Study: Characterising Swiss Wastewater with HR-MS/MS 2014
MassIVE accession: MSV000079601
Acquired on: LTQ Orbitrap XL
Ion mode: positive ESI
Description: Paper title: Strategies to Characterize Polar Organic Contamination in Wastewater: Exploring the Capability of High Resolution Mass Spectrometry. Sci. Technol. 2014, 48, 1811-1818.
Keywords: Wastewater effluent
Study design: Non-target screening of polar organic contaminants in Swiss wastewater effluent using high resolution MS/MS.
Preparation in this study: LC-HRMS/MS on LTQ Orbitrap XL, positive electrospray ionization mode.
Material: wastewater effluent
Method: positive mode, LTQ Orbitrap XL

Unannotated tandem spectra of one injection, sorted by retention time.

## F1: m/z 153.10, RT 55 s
++++ [>70%]: 135.999 | +++ [30-70%]: 135.040 | ++ [10-30%]: 109.151 / 123.020 / 107.984 / 125.073 | + [<10%]: 59.082 / 60.918 / 57.961 / 120.951

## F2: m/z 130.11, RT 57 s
++++ [>70%]: 112.905 | +++ [30-70%]: 111.956 | ++ [10-30%]: 87.906 / 73.987 / 70.906 | + [<10%]: 101.949 / 98.858

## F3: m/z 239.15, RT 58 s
++++ [>70%]: 181.959 | +++ [30-70%]: 220.997 / 179.879 / 194.996 | ++ [10-30%]: 149.090 / 126.904 / 178.906 | + [<10%]: 221.936 / 71.967 / 165.954 / 152.930 / 192.930 / 203.063 / 113.008

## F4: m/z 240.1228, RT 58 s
++++ [>70%]: 185.914 / 199.990 | +++ [30-70%]: 224.060 | ++ [10-30%]: 182.816 / 225.047 / 172.082 / 157.905 / 156.103 / 195.881 | + [<10%]: 130.021 / 114.027 / 113.019 / 151.964 / 181.979

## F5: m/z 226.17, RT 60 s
++++ [>70%]: 179.853 | +++ [30-70%]: 170.009 | ++ [10-30%]: 183.890 / 208.005 | + [<10%]: 142.047 / 166.880 / 139.921

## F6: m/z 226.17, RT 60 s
++++ [>70%]: 149.972 | +++ [30-70%]: 139.976 | ++ [10-30%]: 170.103 / 142.072 / 184.119 | + [<10%]: 121.966 / 86.927 / 226.167

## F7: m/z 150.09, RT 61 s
++++ [>70%]: 90.941 / 132.055 / 140.054 | +++ [30-70%]: 87.965 | ++ [10-30%]: 117.959 / 69.927 / 58.055 / 61.984 | + [<10%]: 133.070 / 81.030 / 113.990 / 86.001 / 109.029 / 126.967

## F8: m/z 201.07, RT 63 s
++++ [>70%]: 141.842 | +++ [30-70%]: 182.958 | ++ [10-30%]: 183.819 / 138.890 / 113.922 / 164.989 | + [<10%]: 131.076 / 129.941 / 168.951 / 159.901 / 156.084 / 71.964 / 112.975 / 111.025

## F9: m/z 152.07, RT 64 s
++++ [>70%]: 133.943 | +++ [30-70%]: 134.902 | ++ [10-30%]: 107.921 / 121.020 / 106.943 / 79.931 / 110.989 | + [<10%]: 108.949 / 69.915 / 109.945 / 123.955 / 81.040 / 123.007

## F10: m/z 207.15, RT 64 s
++++ [>70%]: 147.825 / 189.914 | +++ [30-70%]: 188.962 / 164.971 | ++ [10-30%]: 137.004 / 72.017 / 179.021 / 150.996 / 163.045 / 132.931 / 162.102 / 122.017 / 120.033 / 145.063

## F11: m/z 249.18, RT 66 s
++++ [>70%]: 231.014 | ++ [10-30%]: 231.863 / 190.047 | + [<10%]: 204.989 / 188.929 / 164.994 / 202.855 / 219.963 / 191.116 / 203.940

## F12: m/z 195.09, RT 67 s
++++ [>70%]: 176.950 | +++ [30-70%]: 177.935 / 137.903 / 126.909 | ++ [10-30%]: 136.884 / 132.973 / 136.070 / 151.041 / 148.906 | + [<10%]: 149.956 / 166.957 / 148.048 / 133.982 / 109.935

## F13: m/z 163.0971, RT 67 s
++++ [>70%]: 121.904 / 147.929 | +++ [30-70%]: 123.040 / 146.934 | ++ [10-30%]: 120.937 / 95.059 / 136.896 / 96.975 | + [<10%]: 103.136 / 132.910 / 109.989 / 136.153 / 133.927 / 82.880

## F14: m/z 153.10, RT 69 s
++++ [>70%]: 134.953 | ++ [10-30%]: 135.894 / 83.925 | + [<10%]: 125.034 / 109.083 / 97.115 / 124.013 / 83.034

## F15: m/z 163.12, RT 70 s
++++ [>70%]: 131.944 | +++ [30-70%]: 105.889 | ++ [10-30%]: 129.935 | + [<10%]: 83.878 / 119.947

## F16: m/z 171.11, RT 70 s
++++ [>70%]: 138.949 / 88.892 | +++ [30-70%]: 152.927 / 153.947 | ++ [10-30%]: 57.934 | + [<10%]: 85.950 / 125.892 / 95.993 / 111.945 / 113.003 / 110.954 / 109.004 / 114.052 / 134.913

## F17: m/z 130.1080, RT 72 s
++++ [>70%]: 59.973 | +++ [30-70%]: 111.939 / 85.017 | ++ [10-30%]: 113.084 / 87.950 | + [<10%]: 71.979 / 56.950

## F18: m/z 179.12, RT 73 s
++++ [>70%]: 131.883 | ++ [10-30%]: 121.868 / 147.882 / 160.975 / 162.053 / 103.006 | + [<10%]: 129.989 / 101.951 / 134.957 / 120.939 / 119.925 / 135.997 / 133.939 / 133.035

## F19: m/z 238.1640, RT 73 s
++++ [>70%]: 181.981 / 220.984 | +++ [30-70%]: 195.100 | ++ [10-30%]: 176.957 / 221.949 / 132.940 / 167.037 / 123.964 / 193.982 / 144.062 | + [<10%]: 206.983 / 174.969 / 131.945 / 117.977

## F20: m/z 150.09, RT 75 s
++++ [>70%]: 121.937 / 132.932 | +++ [30-70%]: 122.947 / 139.940 / 120.994 / 134.958 | ++ [10-30%]: 109.022 / 132.128 / 85.864 / 90.992 / 94.894 | + [<10%]: 119.938 / 89.004 / 87.895

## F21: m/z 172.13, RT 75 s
++++ [>70%]: 153.927 / 71.909 | +++ [30-70%]: 154.954 / 115.950 / 111.941 / 139.920 / 113.871 | ++ [10-30%]: 127.902 / 57.906 / 97.927 / 96.996 / 58.898 / 123.038 / 69.993

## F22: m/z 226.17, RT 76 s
++++ [>70%]: 207.917 / 169.895 / 184.040 | ++ [10-30%]: 179.787 / 138.014 / 189.938 / 209.097 / 141.858 | + [<10%]: 197.904 / 177.902 / 165.938 / 166.989 / 194.081 / 136.947

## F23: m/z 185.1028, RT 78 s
++++ [>70%]: 98.891 | ++ [10-30%]: 120.852 / 166.927 | + [<10%]: 167.951

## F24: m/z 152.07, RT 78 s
++++ [>70%]: 135.035 / 133.877 | +++ [30-70%]: 107.034 | ++ [10-30%]: 110.034 / 136.948 / 123.925 | + [<10%]: 108.012 / 108.992 / 72.010

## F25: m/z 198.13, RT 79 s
++++ [>70%]: 180.831 / 179.938 | ++ [10-30%]: 122.969 / 137.954 / 97.951 / 120.921 / 139.986 / 165.977 | + [<10%]: 113.908 / 170.060 / 151.918 / 141.061 / 138.891 / 121.916

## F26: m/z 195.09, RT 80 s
++++ [>70%]: 176.947 | +++ [30-70%]: 137.899 | ++ [10-30%]: 177.941 / 136.923 / 135.909 / 150.987 / 134.928 | + [<10%]: 149.967 / 108.881 / 152.003 / 148.889 / 126.913 / 153.906 / 163.005

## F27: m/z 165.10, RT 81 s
++++ [>70%]: 146.942 / 122.972 | +++ [30-70%]: 147.900 / 137.003 | ++ [10-30%]: 122.010 / 123.984 / 108.024 / 100.958 / 135.895 / 109.967 | + [<10%]: 105.940 / 120.971 / 135.069 / 119.976

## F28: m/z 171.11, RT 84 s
++++ [>70%]: 152.934 / 88.866 | +++ [30-70%]: 138.924 | ++ [10-30%]: 153.940 / 57.933 / 71.913 | + [<10%]: 85.884 / 95.903 / 113.070 / 143.048 / 94.992 / 129.052 / 140.061

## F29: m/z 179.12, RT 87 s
++++ [>70%]: 160.909 | +++ [30-70%]: 131.896 | ++ [10-30%]: 161.989 / 136.907 / 147.828 / 132.957 | + [<10%]: 151.024 / 122.055 / 135.901 / 119.985 / 143.977 / 130.017 / 120.937 / 150.069

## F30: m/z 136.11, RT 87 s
++++ [>70%]: 79.936 | ++ [10-30%]: 108.072 / 91.020 | + [<10%]: 117.955 / 106.942

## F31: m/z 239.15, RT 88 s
++++ [>70%]: 181.984 / 221.011 | +++ [30-70%]: 195.030 | ++ [10-30%]: 221.974 / 207.026 / 203.070 | + [<10%]: 211.033 / 193.074 / 179.015 / 71.895 / 170.951 / 193.910 / 179.948 / 163.813

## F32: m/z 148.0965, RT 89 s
++++ [>70%]: 107.994 / 132.998 | +++ [30-70%]: 122.082 / 140.153 / 132.039 | ++ [10-30%]: 135.060 / 81.027 / 95.898 / 126.995 / 119.049 / 57.997 / 87.878 | + [<10%]: 113.944 / 75.049

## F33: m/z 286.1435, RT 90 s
++++ [>70%]: 200.978 / 267.974 | +++ [30-70%]: 228.938 / 210.924 | ++ [10-30%]: 268.942 / 172.956 / 182.967 / 192.916 / 185.124 | + [<10%]: 226.925 / 209.052 / 154.998 / 238.990 / 146.928

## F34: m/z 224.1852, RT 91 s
++++ [>70%]: 207.991 / 169.964 | +++ [30-70%]: 183.990 / 179.888 | ++ [10-30%]: 208.943 / 141.934 / 165.963 | + [<10%]: 180.995 / 151.958 / 166.979 / 155.976 / 193.962 / 198.075 / 190.893

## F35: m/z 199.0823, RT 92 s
++++ [>70%]: 170.916 | +++ [30-70%]: 180.953 | ++ [10-30%]: 181.913 / 141.943 | + [<10%]: 166.925 / 71.957 / 154.936 / 125.911 / 152.932 / 138.925

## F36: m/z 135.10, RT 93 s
++++ [>70%]: 116.860 | ++ [10-30%]: 118.039 / 107.088 / 99.042

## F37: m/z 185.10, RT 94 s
++++ [>70%]: 166.936 | +++ [30-70%]: 98.906 / 125.931 | ++ [10-30%]: 167.980 / 152.864 / 138.965 / 120.975 / 124.994 | + [<10%]: 139.967 / 127.986 / 148.963 / 123.017 / 156.979 / 124.009

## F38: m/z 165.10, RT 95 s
++++ [>70%]: 149.900 / 122.942 | +++ [30-70%]: 146.909 | ++ [10-30%]: 136.907 / 148.083 / 121.975 / 132.907 / 135.991 / 148.940 | + [<10%]: 135.074 / 108.058 / 96.965 / 123.959 / 134.116

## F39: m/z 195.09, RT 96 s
++++ [>70%]: 176.937 | +++ [30-70%]: 137.899 | ++ [10-30%]: 177.973 / 148.939 / 150.989 | + [<10%]: 167.079 / 152.931 / 134.979 / 149.893 / 136.019 / 133.009 / 162.916 / 111.142

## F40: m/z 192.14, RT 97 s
++++ [>70%]: 174.003 | +++ [30-70%]: 132.889 | ++ [10-30%]: 131.961 / 155.997 | + [<10%]: 115.928 / 57.945 / 97.884 / 174.873 / 163.922

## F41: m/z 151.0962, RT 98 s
++++ [>70%]: 134.903 | +++ [30-70%]: 135.952 | ++ [10-30%]: 124.961 / 95.037 | + [<10%]: 110.964 / 122.971 / 120.982

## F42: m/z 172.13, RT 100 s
++++ [>70%]: 153.910 | +++ [30-70%]: 154.970 | ++ [10-30%]: 127.903 / 96.914 / 139.972 / 88.963 / 126.020 | + [<10%]: 135.976 / 89.932 / 86.036 / 112.922 / 140.848 / 72.007 / 111.986

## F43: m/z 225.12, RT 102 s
++++ [>70%]: 206.973 | ++ [10-30%]: 164.940 / 207.937 / 166.013 / 178.975 / 197.105 | + [<10%]: 125.042 / 181.074 / 192.963 / 135.981 / 181.915 / 179.997 / 148.995 / 194.086

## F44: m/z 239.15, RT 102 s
++++ [>70%]: 220.939 / 182.008 | +++ [30-70%]: 195.009 | ++ [10-30%]: 221.905 / 206.959 / 195.978 / 203.090 | + [<10%]: 192.928 / 193.990 / 211.962 / 71.946 / 148.893 / 211.126 / 174.884

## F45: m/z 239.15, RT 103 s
++++ [>70%]: 182.128 | +++ [30-70%]: 221.126 | ++ [10-30%]: 223.792 / 76.876 / 78.955 / 210.996 / 136.076 / 173.146 / 63.996 / 98.978 / 163.178 / 103.974 / 76.882

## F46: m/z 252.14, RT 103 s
++++ [>70%]: 234.042 | +++ [30-70%]: 192.950 / 135.897 | ++ [10-30%]: 234.929 / 223.998 / 221.012 / 207.941 / 206.112 / 215.964 | + [<10%]: 209.005 / 222.104 / 190.025 / 191.926 / 162.921

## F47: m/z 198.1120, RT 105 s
++++ [>70%]: 181.984 | +++ [30-70%]: 120.870 / 182.877 / 167.994 | ++ [10-30%]: 171.888 / 129.976 / 154.038 | + [<10%]: 154.927 / 141.947 / 125.985 / 164.849 / 127.975 / 158.899 / 171.086

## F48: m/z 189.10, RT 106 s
++++ [>70%]: 170.962 / 143.905 | +++ [30-70%]: 171.898 / 105.955 / 157.010 | ++ [10-30%]: 158.019 / 161.082 / 128.980 / 132.012 / 129.941 / 158.950 / 145.980 / 87.987 / 146.934

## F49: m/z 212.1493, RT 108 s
++++ [>70%]: 193.935 | +++ [30-70%]: 169.957 | ++ [10-30%]: 194.913 / 175.924 | + [<10%]: 151.978 / 165.934 / 184.039 / 179.981 / 125.982 / 126.944 / 168.037

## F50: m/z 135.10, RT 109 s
++++ [>70%]: 116.958 | ++ [10-30%]: 117.996 / 103.040 | + [<10%]: 74.972 / 90.083

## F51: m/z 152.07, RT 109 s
++++ [>70%]: 134.874 | +++ [30-70%]: 133.968 | ++ [10-30%]: 111.025 / 124.104 | + [<10%]: 109.878 / 137.118 / 57.990

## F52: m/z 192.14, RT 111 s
++++ [>70%]: 173.982 | ++ [10-30%]: 132.927 / 155.987 | + [<10%]: 174.886 / 115.924

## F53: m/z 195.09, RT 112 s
++++ [>70%]: 176.967 | +++ [30-70%]: 137.906 / 177.996 / 91.892 / 90.948 | ++ [10-30%]: 95.904 / 148.950 / 101.871 / 132.930 / 149.998 / 102.991 / 88.941 | + [<10%]: 167.001 / 135.999

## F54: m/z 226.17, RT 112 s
++++ [>70%]: 207.969 | +++ [30-70%]: 169.965 / 183.942 / 155.922 | ++ [10-30%]: 208.966 / 179.903 / 189.990 / 138.972 | + [<10%]: 165.983 / 141.876 / 163.934 / 194.025 / 166.973 / 165.038

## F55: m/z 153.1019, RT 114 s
++++ [>70%]: 134.958 | +++ [30-70%]: 135.946 / 125.013 | ++ [10-30%]: 120.916 / 110.976 / 83.934 | + [<10%]: 110.097 / 94.898 / 122.947 / 132.954 / 92.109 / 126.128

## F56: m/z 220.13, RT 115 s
++++ [>70%]: 201.937 | +++ [30-70%]: 132.932 | ++ [10-30%]: 173.948 / 175.972 / 71.905 / 134.974 / 202.902 / 161.933 / 191.931 / 147.975 / 159.928 | + [<10%]: 123.872 / 174.958 / 177.965

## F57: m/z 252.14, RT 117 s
++++ [>70%]: 234.003 | +++ [30-70%]: 234.947 | ++ [10-30%]: 90.926 / 223.916 / 136.035 / 191.952 / 220.062 / 141.917 | + [<10%]: 206.010 / 162.893 / 208.012 / 160.041 / 192.915 / 216.055

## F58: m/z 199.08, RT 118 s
++++ [>70%]: 170.926 | +++ [30-70%]: 180.951 | ++ [10-30%]: 166.938 | + [<10%]: 182.000 / 139.935 / 162.995 / 157.022 / 71.924 / 153.960 / 138.988

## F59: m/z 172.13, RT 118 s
++++ [>70%]: 153.972 | +++ [30-70%]: 154.933 / 125.932 | ++ [10-30%]: 127.877 / 139.901 / 111.939 / 88.873 | + [<10%]: 112.952 / 89.992 / 86.028 / 97.883 / 144.120 / 126.976 / 129.915

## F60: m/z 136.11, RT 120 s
++++ [>70%]: 90.937 | ++ [10-30%]: 118.958 / 93.902

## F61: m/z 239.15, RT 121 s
++++ [>70%]: 181.968 / 220.982 | +++ [30-70%]: 195.055 | ++ [10-30%]: 221.921 | + [<10%]: 207.006 / 139.055 / 193.054 / 202.908 / 165.978 / 178.925 / 194.104 / 208.965 / 152.947 / 149.936

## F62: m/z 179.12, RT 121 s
++++ [>70%]: 160.820 | +++ [30-70%]: 161.891 / 146.934 / 136.919 | ++ [10-30%]: 150.996 / 132.985 / 133.943 / 122.944 / 147.924 / 120.011 | + [<10%]: 94.080 / 120.940 / 135.055 / 135.912

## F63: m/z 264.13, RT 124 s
++++ [>70%]: 245.992 | +++ [30-70%]: 168.923 / 157.935 | ++ [10-30%]: 247.038 / 218.035 / 139.930 / 219.964 / 114.839 / 218.937 | + [<10%]: 171.992 / 202.014 / 228.133 / 203.889 / 177.987

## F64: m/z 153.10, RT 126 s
++++ [>70%]: 135.910 / 134.937 | +++ [30-70%]: 83.996 | ++ [10-30%]: 124.997 / 109.893 / 121.015 / 110.934 / 94.998 | + [<10%]: 98.911 / 97.043

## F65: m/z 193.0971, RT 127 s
++++ [>70%]: 176.942 / 137.929 | +++ [30-70%]: 95.936 / 177.927 | ++ [10-30%]: 153.006 / 130.879 / 166.984 / 149.998 / 148.990 | + [<10%]: 164.968 / 132.995 / 162.913 / 110.925 / 134.876

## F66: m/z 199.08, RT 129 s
++++ [>70%]: 180.987 / 170.944 | +++ [30-70%]: 162.955 | ++ [10-30%]: 141.917 / 166.877 | + [<10%]: 181.979 / 120.995 / 139.905 / 153.993 / 150.946 / 135.056 / 138.956 / 126.035 / 153.021

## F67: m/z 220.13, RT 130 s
++++ [>70%]: 201.999 | +++ [30-70%]: 128.030 / 174.011 | ++ [10-30%]: 192.025 / 187.854 / 202.928 / 175.980 / 123.989 / 177.841 | + [<10%]: 148.102 / 156.120 / 96.048 / 150.000 / 135.976

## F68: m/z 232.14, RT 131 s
++++ [>70%]: 214.018 | ++ [10-30%]: 138.941 / 214.979 / 148.968 / 160.920 / 187.928 | + [<10%]: 204.106 / 164.936 / 172.866 / 174.022 / 202.956 / 187.012 / 159.941 / 196.887

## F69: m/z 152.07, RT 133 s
++++ [>70%]: 134.944 | +++ [30-70%]: 133.885 | + [<10%]: 123.926 / 110.056 / 122.044

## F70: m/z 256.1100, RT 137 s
++++ [>70%]: 166.862 | +++ [30-70%]: 237.970 / 87.915 | ++ [10-30%]: 138.911 / 224.093 / 239.017 | + [<10%]: 219.964 / 211.934 / 194.030 / 209.992 / 228.059 / 195.994 / 211.037

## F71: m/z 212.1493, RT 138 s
++++ [>70%]: 193.902 | ++ [10-30%]: 194.959 / 169.924 / 165.890 | + [<10%]: 121.993 / 180.014 / 125.842 / 135.941 / 153.866 / 184.098 / 175.987

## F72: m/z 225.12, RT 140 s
++++ [>70%]: 178.973 / 206.935 | +++ [30-70%]: 124.917 | ++ [10-30%]: 164.913 / 207.962 / 197.022 | + [<10%]: 181.093 / 98.013 / 138.986 / 163.071 / 192.906 / 179.990 / 166.085 / 100.902

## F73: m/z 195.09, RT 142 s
++++ [>70%]: 88.889 / 132.924 | +++ [30-70%]: 176.884 / 137.986 | ++ [10-30%]: 150.935 | + [<10%]: 106.920 / 177.956 / 151.986 / 138.984 / 136.957 / 91.901 / 101.869 / 166.994

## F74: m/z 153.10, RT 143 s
++++ [>70%]: 135.914 / 125.020 | +++ [30-70%]: 83.954 / 134.953 / 120.947 / 110.009 | ++ [10-30%]: 96.984 | + [<10%]: 109.033 / 95.953 / 67.987 / 92.957

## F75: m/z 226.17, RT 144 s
++++ [>70%]: 207.987 | +++ [30-70%]: 194.983 / 169.949 / 183.956 | ++ [10-30%]: 208.908 / 179.955 / 165.984 | + [<10%]: 198.037 / 151.966 / 142.023 / 194.035 / 148.976 / 182.989 / 182.032

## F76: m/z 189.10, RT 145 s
++++ [>70%]: 170.924 / 156.988 / 172.051 | ++ [10-30%]: 126.994 / 161.031 / 128.958 / 129.893 / 159.012 / 147.079 / 144.830 / 142.935 | + [<10%]: 152.996 / 174.058 / 145.840

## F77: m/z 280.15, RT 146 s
++++ [>70%]: 261.965 | +++ [30-70%]: 248.000 / 262.976 | ++ [10-30%]: 191.016 / 194.004 / 219.944 / 211.952 / 233.980 | + [<10%]: 188.042 / 217.953 / 251.959 / 236.037 / 235.138 / 171.974

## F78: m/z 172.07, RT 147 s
++++ [>70%]: 127.897 | +++ [30-70%]: 153.918 | ++ [10-30%]: 154.946 | + [<10%]: 139.870 / 88.888 / 90.006 / 130.034

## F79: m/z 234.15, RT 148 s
++++ [>70%]: 146.900 / 215.979 | +++ [30-70%]: 216.944 / 71.910 | ++ [10-30%]: 177.952 / 99.908 / 102.931 / 101.978 / 118.904 / 177.044 | + [<10%]: 205.998 / 133.038 / 187.931 / 86.011

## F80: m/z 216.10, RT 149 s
++++ [>70%]: 120.935 | +++ [30-70%]: 95.879 / 197.951 / 198.969 | ++ [10-30%]: 158.021 / 169.990 / 173.973 | + [<10%]: 126.953 / 183.929 / 156.018 / 180.097 / 187.832 / 180.980 / 200.880

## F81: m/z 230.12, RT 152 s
++++ [>70%]: 215.094 / 92.131 / 230.117 | +++ [30-70%]: 212.139 | ++ [10-30%]: 184.191 / 144.101 / 139.110 | + [<10%]: 200.069 / 126.091 / 51.951 / 175.175 / 95.133 / 133.095 / 77.932

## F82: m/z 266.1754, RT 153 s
++++ [>70%]: 189.993 / 225.033 | +++ [30-70%]: 249.018 / 207.922 | ++ [10-30%]: 115.973 / 136.996 / 250.013 / 144.887 / 135.948 | + [<10%]: 162.010 / 207.035 / 91.025 / 91.960 / 179.949

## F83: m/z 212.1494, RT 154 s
++++ [>70%]: 193.992 | +++ [30-70%]: 194.925 / 183.970 / 170.051 | ++ [10-30%]: 179.864 / 165.963 | + [<10%]: 152.080 / 135.950 / 153.926 / 105.876 / 125.913 / 152.959 / 166.905 / 97.972

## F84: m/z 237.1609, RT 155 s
++++ [>70%]: 220.959 | +++ [30-70%]: 181.979 | ++ [10-30%]: 132.871 / 195.035 / 193.021 / 221.918 / 206.937 / 119.881 | + [<10%]: 88.879 / 153.052 / 177.012 / 153.860 / 135.903 / 178.852

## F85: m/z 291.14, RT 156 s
++++ [>70%]: 272.970 | +++ [30-70%]: 274.016 | ++ [10-30%]: 247.002 / 259.146 / 245.104 / 276.003 / 205.011 / 231.097 / 263.001 / 232.129 / 218.924 / 255.039 | + [<10%]: 233.126 / 291.137

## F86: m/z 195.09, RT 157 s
++++ [>70%]: 176.900 / 137.912 | +++ [30-70%]: 88.862 / 132.945 / 177.915 | ++ [10-30%]: 167.047 / 162.975 / 151.026 / 134.144 / 112.029 | + [<10%]: 149.046 / 135.037 / 150.159 / 96.990

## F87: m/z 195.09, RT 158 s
++++ [>70%]: 138.066 | ++ [10-30%]: 110.071 / 195.088 | + [<10%]: 149.108 / 121.074 / 191.034

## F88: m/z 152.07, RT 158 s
++++ [>70%]: 90.915 / 134.885 | ++ [10-30%]: 134.043 | + [<10%]: 110.006 / 116.975

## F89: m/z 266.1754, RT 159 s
++++ [>70%]: 250.037 | +++ [30-70%]: 144.856 / 250.875 / 190.925 | ++ [10-30%]: 235.903 / 208.006 / 222.050 | + [<10%]: 224.097 / 232.017 / 164.946 / 209.017 / 162.999 / 210.080 / 226.054

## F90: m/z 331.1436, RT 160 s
++++ [>70%]: 269.869 | ++ [10-30%]: 313.061 / 123.932 / 175.847 | + [<10%]: 313.972 / 257.915 / 269.063 / 285.064 / 287.131

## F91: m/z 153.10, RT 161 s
++++ [>70%]: 110.970 / 91.982 | +++ [30-70%]: 134.910 / 135.973 / 90.924 | ++ [10-30%]: 124.999 / 83.960 | + [<10%]: 92.952 / 109.011 / 94.945 / 69.941
